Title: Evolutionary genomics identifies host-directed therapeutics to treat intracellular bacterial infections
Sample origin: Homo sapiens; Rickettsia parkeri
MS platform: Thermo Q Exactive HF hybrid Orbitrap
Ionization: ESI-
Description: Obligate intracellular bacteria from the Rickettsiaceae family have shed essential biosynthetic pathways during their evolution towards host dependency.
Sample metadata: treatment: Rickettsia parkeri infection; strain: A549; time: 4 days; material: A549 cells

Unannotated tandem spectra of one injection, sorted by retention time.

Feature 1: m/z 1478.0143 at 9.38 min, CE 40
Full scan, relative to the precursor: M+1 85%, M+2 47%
152.9948:999 153.9977:55 253.2169:90 279.2335:572 279.2656:84 280.2361:150 281.2490:995 282.2524:366 301.8006:61 305.2480:338 306.2512:110 307.2650:94 415.2269:110 417.2387:156 418.2449:69 433.2345:55 435.2534:73 441.2410:109 697.4841:268 698.4857:239 699.4985:123 700.5071:79 721.4824:87 722.4858:151 723.4952:264 724.4994:258 860.4943:55 1322.5940:54

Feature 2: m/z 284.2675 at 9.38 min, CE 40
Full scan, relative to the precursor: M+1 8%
58.9020:37 58.9493:43 155.9725:39 198.9271:39 284.2675:999

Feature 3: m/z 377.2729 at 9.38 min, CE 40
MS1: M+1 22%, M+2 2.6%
64.0713:648 87.0359:627 269.2673:599 301.7963:999 331.6731:687

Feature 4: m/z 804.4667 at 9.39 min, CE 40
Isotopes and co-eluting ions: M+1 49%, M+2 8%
61.0575:77 81.8840:88 301.7626:156 301.8043:660 434.1275:99 479.4826:999 502.5787:91 549.0745:90 671.0863:91 804.4668:437

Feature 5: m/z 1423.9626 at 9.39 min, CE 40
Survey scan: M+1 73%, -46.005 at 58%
134.9835:21 152.9949:247 214.9516:24 227.2009:79 253.2173:317 254.9446:48 255.2329:313 281.2487:500 301.7711:74 301.8151:60 310.9693:23 417.2423:20 829.4439:26 831.4654:26 857.4708:22 1423.9609:999

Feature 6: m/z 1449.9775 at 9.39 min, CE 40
134.9836:28 152.9949:269 253.2175:336 254.9438:41 281.2488:689 301.8028:42 829.4347:43 857.4735:40 1449.9768:999

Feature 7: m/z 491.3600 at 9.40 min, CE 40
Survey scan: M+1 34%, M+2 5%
56.0069:566 60.0506:555 95.9885:559 97.8844:564 202.8887:542 213.8093:678 301.7992:999 470.8675:646

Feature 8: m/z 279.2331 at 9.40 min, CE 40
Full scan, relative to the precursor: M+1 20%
96.9593:87 279.2324:999

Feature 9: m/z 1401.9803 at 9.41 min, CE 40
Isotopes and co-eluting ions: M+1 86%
96.9684:55 152.9948:513 227.2013:138 253.2172:398 255.2328:423 281.2485:657 389.2104:68 391.2260:60 417.2414:86 645.4507:100 671.4661:226 673.4821:245 699.4971:101 807.4555:26 809.4729:28 1401.9786:999

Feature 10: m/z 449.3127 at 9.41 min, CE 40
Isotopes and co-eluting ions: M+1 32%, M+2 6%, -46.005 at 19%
166.0092:589 173.7880:646 194.0161:600 279.9671:630 301.7844:999

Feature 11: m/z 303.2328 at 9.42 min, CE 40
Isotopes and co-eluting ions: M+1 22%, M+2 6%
59.0129:62 303.2327:999

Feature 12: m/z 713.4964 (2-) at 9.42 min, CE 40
152.9947:140 253.2171:320 254.2203:76 281.2485:999 282.2518:233 389.2084:46 417.2401:97 418.2427:52

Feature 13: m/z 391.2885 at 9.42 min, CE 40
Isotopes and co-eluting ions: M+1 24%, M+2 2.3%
59.0125:999 301.7847:95

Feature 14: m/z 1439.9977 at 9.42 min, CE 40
152.9948:650 253.2172:200 255.2319:64 267.2331:331 279.2332:399 281.2484:708 281.2835:46 293.2480:42 301.7745:64 301.8160:37 403.2232:61 415.2254:79 417.2417:90 435.2460:29 618.1432:29 671.4647:68 683.4686:76 685.4828:247 697.4799:253 699.5013:77 711.5000:50 815.5226:30 821.4725:33 1439.9855:999

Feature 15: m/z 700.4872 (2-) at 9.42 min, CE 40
105.4815:48 152.9953:203 227.2006:117 253.2177:289 255.2327:278 281.2486:999 282.2533:104 301.7684:178 301.8121:247 389.2066:69 391.2227:49 417.2413:81 656.4568:46 656.6149:45 684.0031:55 700.4894:121 1295.9845:50

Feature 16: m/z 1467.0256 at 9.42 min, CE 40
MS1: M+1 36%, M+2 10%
152.9948:654 163.8933:72 253.2188:317 254.2203:79 267.2329:222 279.2344:105 281.2477:999 282.2518:309 301.8072:76 305.2479:194 685.4847:98 686.4847:107 723.5044:82 724.5072:80 1121.6058:85 1338.5917:77

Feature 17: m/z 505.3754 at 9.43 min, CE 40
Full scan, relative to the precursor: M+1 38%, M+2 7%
59.0125:999 445.3536:83

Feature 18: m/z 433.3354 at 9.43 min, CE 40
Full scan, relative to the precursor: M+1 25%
59.0125:999 97.0346:119 128.9982:128 134.0064:117 143.0316:122 391.4413:126

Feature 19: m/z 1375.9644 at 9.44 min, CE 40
96.9683:69 152.8827:31 152.9948:457 227.2009:314 253.2175:103 255.2328:631 281.2485:399 363.1945:46 391.2267:121 409.2365:30 417.2407:50 645.3376:25 645.4516:294 673.4819:280 729.5024:32 809.4778:32 1375.9629:999

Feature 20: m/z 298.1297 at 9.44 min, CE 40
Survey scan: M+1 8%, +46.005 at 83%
51.0500:47 60.9738:329 110.9895:53 139.8696:51 166.0318:88 182.0271:63 183.0121:47 184.0426:999 298.1263:90

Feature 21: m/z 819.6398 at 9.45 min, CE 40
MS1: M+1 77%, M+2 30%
77.8889:131 77.9590:145 95.9629:160 150.9870:140 219.8419:151 301.7810:431 469.8843:141 609.5052:134 627.5220:999 759.6159:420

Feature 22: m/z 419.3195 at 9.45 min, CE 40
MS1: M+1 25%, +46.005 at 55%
59.0127:999 123.1187:644 240.9905:596 281.3460:685 301.7783:750

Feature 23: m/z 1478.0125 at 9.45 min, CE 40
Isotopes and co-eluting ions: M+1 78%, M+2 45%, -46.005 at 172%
152.9947:600 279.2326:79 281.2484:999 282.2525:347 301.7769:64 303.2322:68 305.2490:65 417.2413:210 418.2414:90 439.7393:59 540.6367:40 542.0861:44 634.3229:44 642.2233:57 651.2214:50 699.5002:118 700.5034:197 721.4830:216 722.4866:190 723.5042:51

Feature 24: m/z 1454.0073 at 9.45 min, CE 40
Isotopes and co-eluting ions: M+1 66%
152.9947:513 253.2159:118 254.2201:48 279.2327:381 281.2484:915 282.2517:96 307.2632:55 415.2256:60 417.2411:117 697.4800:215 699.4991:224 1454.0043:999

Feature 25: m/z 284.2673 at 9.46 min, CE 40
176.1863:59 272.9289:53 284.2677:999

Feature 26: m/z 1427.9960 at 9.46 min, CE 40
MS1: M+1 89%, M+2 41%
152.9948:471 253.2171:496 281.2485:999 389.2097:90 417.2412:145 671.4663:292 699.4973:285 1427.9946:736

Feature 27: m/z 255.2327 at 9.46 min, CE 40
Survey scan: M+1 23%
196.8428:10 255.2326:999

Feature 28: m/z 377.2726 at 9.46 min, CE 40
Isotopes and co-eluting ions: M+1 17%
51.1434:875 53.3861:765 85.8147:783 94.0408:999 109.9271:766 130.6221:792 133.4851:708 155.7406:864 167.5166:788 193.3238:752 252.8455:919

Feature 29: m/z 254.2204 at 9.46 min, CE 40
59.7668:72 145.0351:71 161.9466:63 254.2201:999

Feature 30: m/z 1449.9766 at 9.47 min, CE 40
152.9947:237 161.1053:33 253.2171:344 254.9440:54 281.2483:689 829.4406:46 857.4760:45 1449.9767:999

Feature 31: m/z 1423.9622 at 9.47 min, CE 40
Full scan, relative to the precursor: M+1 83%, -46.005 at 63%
152.9947:252 227.2013:99 253.2168:227 254.9451:39 255.2330:215 281.2485:467 301.7908:40 803.4202:25 829.4418:49 831.4620:46 857.4686:32 1423.9614:999

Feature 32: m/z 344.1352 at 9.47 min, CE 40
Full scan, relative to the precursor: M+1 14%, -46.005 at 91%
62.0518:183 70.0353:192 84.0804:193 120.1575:249 121.0772:204 182.8469:190 184.0438:228 273.9573:227 301.7776:999

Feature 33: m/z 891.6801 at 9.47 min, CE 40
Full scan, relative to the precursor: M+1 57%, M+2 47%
149.0167:249 301.7793:409 411.6740:277 699.5638:999 700.6518:299 741.6093:512 831.6575:528

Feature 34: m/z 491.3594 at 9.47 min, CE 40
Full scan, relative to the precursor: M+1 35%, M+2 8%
54.0735:692 67.8994:701 158.1904:676 180.9230:914 252.9897:852 301.7889:999 352.7451:745 419.4058:735

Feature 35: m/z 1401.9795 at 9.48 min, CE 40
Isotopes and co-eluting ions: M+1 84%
96.9683:63 152.9947:527 227.2010:161 253.2171:391 255.2326:400 281.2483:753 389.2091:67 391.2255:67 417.2406:100 645.4503:118 671.4658:225 673.4816:234 699.4974:121 1401.9763:999

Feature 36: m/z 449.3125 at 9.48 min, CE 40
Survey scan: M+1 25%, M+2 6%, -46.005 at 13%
57.5646:993 59.3580:874 88.9636:853 95.4557:864 188.6080:999

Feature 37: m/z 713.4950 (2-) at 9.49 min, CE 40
152.9949:138 253.2170:294 281.2486:999 282.2522:68 389.2104:63 417.2413:117

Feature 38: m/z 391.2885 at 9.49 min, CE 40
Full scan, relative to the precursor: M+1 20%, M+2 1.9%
59.0125:999

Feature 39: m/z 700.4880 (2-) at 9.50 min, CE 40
152.9949:241 159.6145:84 253.2177:280 255.2327:304 280.9539:70 281.2485:999 282.2495:177 283.2649:105 290.0213:71 301.7990:325 908.6531:80 1035.2555:83

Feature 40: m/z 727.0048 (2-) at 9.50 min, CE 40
102.3577:48 111.2853:46 152.4473:41 152.9948:125 215.3164:43 279.2321:203 280.2358:78 281.2484:999 282.2514:161 301.7701:94 301.8092:93 307.2670:43 400.3839:40 417.2390:111 462.2888:92 573.5915:54 594.3834:77 627.2278:46 1131.0787:45

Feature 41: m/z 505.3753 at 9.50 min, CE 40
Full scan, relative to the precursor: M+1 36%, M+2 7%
59.0125:999 445.3535:61

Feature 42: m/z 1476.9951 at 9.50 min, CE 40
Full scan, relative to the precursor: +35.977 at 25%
134.9831:29 152.9947:271 164.1088:30 253.2173:28 254.9445:64 279.2330:226 280.2373:62 281.2487:569 282.2527:142 301.7625:35 301.8052:152 307.2603:23 857.4716:36 858.4705:27 1476.9980:999

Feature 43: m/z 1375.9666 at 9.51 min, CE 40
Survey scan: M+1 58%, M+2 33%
152.9949:776 227.2013:227 253.2179:364 255.2320:999 256.2365:278 281.2487:628 282.2527:159 301.8031:238 364.8372:124 371.2729:119 645.4532:415 646.4553:254 664.4310:152 673.4849:273 674.4872:159

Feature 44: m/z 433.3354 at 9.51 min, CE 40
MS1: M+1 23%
59.0126:999 63.5806:115 66.2653:140 154.3213:122 241.1953:143 301.7776:145

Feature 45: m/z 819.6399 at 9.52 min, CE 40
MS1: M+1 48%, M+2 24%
120.8977:126 128.1639:114 197.0084:116 201.1569:120 223.2563:123 228.0669:112 301.7867:133 627.5183:999 753.8642:143 759.6162:455

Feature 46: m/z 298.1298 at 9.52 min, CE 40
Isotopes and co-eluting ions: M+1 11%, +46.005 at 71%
56.0571:47 60.9738:357 166.0325:145 169.1106:46 184.0426:999 222.9652:48 271.2573:46 288.9791:45

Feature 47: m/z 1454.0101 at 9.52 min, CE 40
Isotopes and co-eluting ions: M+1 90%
152.9948:485 253.2172:56 279.2328:431 281.2484:999 415.2250:78 417.2409:155 697.4815:314 699.4970:308 1454.0092:947

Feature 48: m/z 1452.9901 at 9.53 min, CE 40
152.9947:395 253.2164:142 254.2212:76 279.2329:166 281.2143:48 281.2485:739 282.2522:226 283.2544:60 301.7744:144 301.8174:71 417.2399:51 697.4827:92 699.4980:75 1452.9863:999

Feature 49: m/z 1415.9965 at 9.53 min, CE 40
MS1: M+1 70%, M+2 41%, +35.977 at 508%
132.8496:92 152.9946:633 163.1133:104 253.2178:568 269.2491:564 281.2493:667 301.7892:186 358.1626:90 405.2393:117 417.2458:87 671.4672:235 676.3797:101 687.4960:251 1019.2520:120 1297.3280:104 1415.9979:999

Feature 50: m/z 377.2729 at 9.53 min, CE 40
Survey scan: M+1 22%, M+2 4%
51.4659:400 105.0434:519 109.3408:510 110.3614:554 248.8188:466 301.7919:999

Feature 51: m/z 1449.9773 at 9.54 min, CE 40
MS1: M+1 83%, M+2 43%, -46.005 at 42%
152.9948:174 161.1054:31 253.2170:230 254.9444:34 281.2484:482 417.2409:21 829.4381:41 857.4708:41 1449.9762:999
